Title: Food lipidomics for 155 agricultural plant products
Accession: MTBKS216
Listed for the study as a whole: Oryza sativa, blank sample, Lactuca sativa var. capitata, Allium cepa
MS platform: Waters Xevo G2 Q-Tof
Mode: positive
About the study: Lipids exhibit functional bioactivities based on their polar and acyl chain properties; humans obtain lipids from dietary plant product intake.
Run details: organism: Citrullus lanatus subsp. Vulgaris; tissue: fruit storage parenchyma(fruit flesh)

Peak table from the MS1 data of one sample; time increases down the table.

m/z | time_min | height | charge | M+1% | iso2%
167.036 | 10.07 | 3.7e2 | - | - | -
784.594 | 10.07 | 2.9e2 | - | - | -
536.433 | 10.08 | 9.1e2 | - | - | -
921.858 | 10.08 | 3.0e2 | - | - | -
338.343 | 10.09 | 4.0e2 | - | - | -
910.840 | 10.10 | 4.5e2 | 1 | 57 | -
810.744 | 10.10 | 4.0e2 | - | - | -
114.090 | 10.10 | 3.9e2 | - | - | -
279.155 | 10.11 | 4.5e2 | - | - | -
129.104 | 10.11 | 6.1e2 | - | - | -
301.215 | 10.11 | 5.5e2 | - | - | -
267.159 | 10.11 | 5.5e2 | - | - | -
142.119 | 10.12 | 3.3e2 | - | - | -
111.088 | 10.13 | 3.3e2 | - | - | -
137.108 | 10.13 | 4.2e2 | - | - | -
1149.858 | 10.13 | 3.6e2 | - | - | -
251.186 | 10.13 | 3.2e2 | - | - | -
155.120 | 10.13 | 6.8e2 | - | - | -
125.108 | 10.13 | 6.5e2 | - | - | -
338.337 | 10.13 | 3.0e2 | - | - | -
190.955 | 10.14 | 1.0e3 | - | - | -
151.123 | 10.14 | 7.4e2 | - | - | -
910.853 | 10.14 | 5.3e2 | 1 | 47 | -
450.358 | 10.14 | 4.2e2 | - | - | -
155.115 | 10.15 | 5.3e2 | - | - | -
1058.999 | 10.15 | 7.5e2 | 1 | 97 | 50
910.824 | 10.15 | 5.0e2 | - | - | -
209.081 | 10.15 | 4.3e2 | - | - | -
419.308 | 10.16 | 3.4e2 | - | - | -
392.292 | 10.16 | 3.8e2 | - | - | -
427.380 | 10.17 | 6.9e2 | 1 | 23 | -
171.152 | 10.17 | 4.1e2 | - | - | -
851.783 | 10.17 | 4.1e2 | - | - | -
207.160 | 10.17 | 3.6e2 | - | - | -
155.111 | 10.17 | 3.4e2 | - | - | -
167.039 | 10.17 | 3.0e2 | - | - | -
114.089 | 10.18 | 3.9e2 | - | - | -
301.218 | 10.18 | 6.1e2 | - | - | -
167.034 | 10.18 | 4.3e2 | - | - | -
392.284 | 10.18 | 3.7e2 | - | - | -
